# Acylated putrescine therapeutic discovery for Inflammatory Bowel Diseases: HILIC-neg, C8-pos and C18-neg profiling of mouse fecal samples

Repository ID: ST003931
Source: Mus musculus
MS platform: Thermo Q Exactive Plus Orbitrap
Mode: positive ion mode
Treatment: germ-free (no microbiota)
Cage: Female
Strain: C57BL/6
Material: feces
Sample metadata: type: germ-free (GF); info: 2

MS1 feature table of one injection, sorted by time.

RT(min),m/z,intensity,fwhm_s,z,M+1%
6.29,372.348,2.1e5,11,-,-
6.29,323.226,9.9e5,5,-,-
6.30,607.498,1.1e6,3,1,44
6.30,397.231,2.5e5,4,-,-
6.30,382.263,2.2e5,5,-,-
6.30,669.151,2.6e5,8,-,-
6.31,266.173,1.0e6,5,1,14
6.31,355.252,4.4e5,5,-,-
6.31,640.134,3.0e5,7,3,64
6.31,556.406,2.5e5,7,1,26
6.31,432.384,2.2e5,6,-,-
6.32,444.383,5.0e5,6,1,26
6.32,654.475,3.0e5,6,3,97
6.32,413.342,3.1e5,4,1,29
6.32,541.731,2.2e5,7,-,-
6.32,639.800,3.7e5,6,-,-
6.32,360.347,2.7e5,4,1,27
6.33,343.321,7.4e5,4,1,25
6.34,723.543,4.9e5,10,1,45
6.35,663.806,2.3e5,7,1,45
6.35,376.379,5.3e5,3,1,22
6.35,724.044,4.6e5,7,1,16
6.35,725.628,2.3e5,3,1,38
6.35,711.648,2.3e5,3,1,45
6.35,678.480,2.2e5,7,3,74
6.36,580.401,6.6e5,4,1,39
6.36,383.368,5.1e5,5,-,-
6.36,383.292,3.8e5,4,1,25
6.36,610.448,2.9e5,8,3,96
6.36,625.125,2.8e5,9,3,109
6.36,595.773,2.7e5,7,-,-
6.37,343.369,2.1e5,4,1,24
6.38,334.308,7.3e5,4,1,23
6.38,649.131,2.9e5,7,3,103
6.38,596.107,2.8e5,6,-,-
6.38,632.395,2.4e5,6,1,45
6.39,634.454,4.3e5,7,3,82
6.39,664.140,2.6e5,7,-,-
6.39,581.432,2.3e5,7,3,61
6.40,620.114,3.1e5,7,3,68
6.40,488.447,1.2e6,4,1,35
6.41,703.509,2.8e5,6,-,-
6.41,566.422,2.7e5,6,-,-
6.42,252.046,2.3e5,10,-,-
6.43,619.779,3.4e5,8,1,28
6.43,605.104,3.2e5,7,3,122
6.43,585.432,2.4e5,4,-,-
6.43,581.098,2.3e5,9,-,-
6.44,810.496,4.9e5,4,-,-
6.44,613.387,4.6e5,4,1,42
6.44,425.342,3.7e5,5,1,35
6.45,395.368,1.3e6,5,1,32
6.45,688.498,3.0e5,6,-,-
6.45,467.329,2.9e5,3,1,38
6.45,417.229,2.5e5,5,1,25
6.45,811.500,2.5e5,4,-,-
6.45,703.173,2.4e5,7,-,-
6.45,349.242,2.9e5,4,1,25
6.45,537.071,2.1e5,6,3,81
6.46,934.748,6.4e5,3,-,-
6.46,664.438,4.0e5,3,-,-
6.46,590.763,3.1e5,6,-,-
6.48,590.428,4.7e5,10,-,-
6.48,688.833,2.8e5,6,-,-
6.48,796.591,2.3e5,5,2,100
6.48,788.690,1.1e6,3,1,57
6.48,718.632,5.2e5,6,1,56
6.48,393.334,5.2e5,3,1,26
6.48,935.751,4.5e5,3,1,30
6.48,495.364,4.4e5,4,-,-
6.48,690.601,4.2e5,5,1,47
6.48,659.482,4.0e5,5,-,-
6.48,673.822,4.0e5,5,3,91
6.48,576.088,3.3e5,5,-,-
6.48,605.773,2.7e5,2,-,-
6.48,538.424,2.5e5,3,-,-
6.48,766.708,2.3e5,3,1,68
6.48,522.395,2.3e5,3,3,83
6.48,698.499,2.2e5,4,-,-
6.48,561.078,2.7e5,2,3,88
6.48,774.576,2.6e5,8,-,-
6.48,436.416,2.1e5,5,-,-
6.49,396.395,1.1e6,5,1,23
6.49,759.673,5.7e5,4,1,62
6.49,496.377,4.6e5,4,-,-
6.49,732.661,3.4e5,4,1,65
6.49,723.601,1.2e6,3,-,-
6.49,446.400,6.0e5,6,1,35
6.49,303.304,3.5e5,5,1,28
6.49,593.598,3.0e5,5,1,53
6.50,397.379,3.2e5,4,-,-
6.50,775.078,3.0e5,6,-,-
6.50,422.294,2.9e5,4,-,-
6.50,398.374,2.3e5,5,-,-
6.50,268.263,2.2e5,4,-,-
6.50,753.566,4.5e5,7,-,-
6.50,339.324,4.4e5,5,-,-
6.50,575.753,3.0e5,9,-,-
6.51,724.605,6.5e5,4,-,-
6.51,621.630,5.7e5,6,1,46
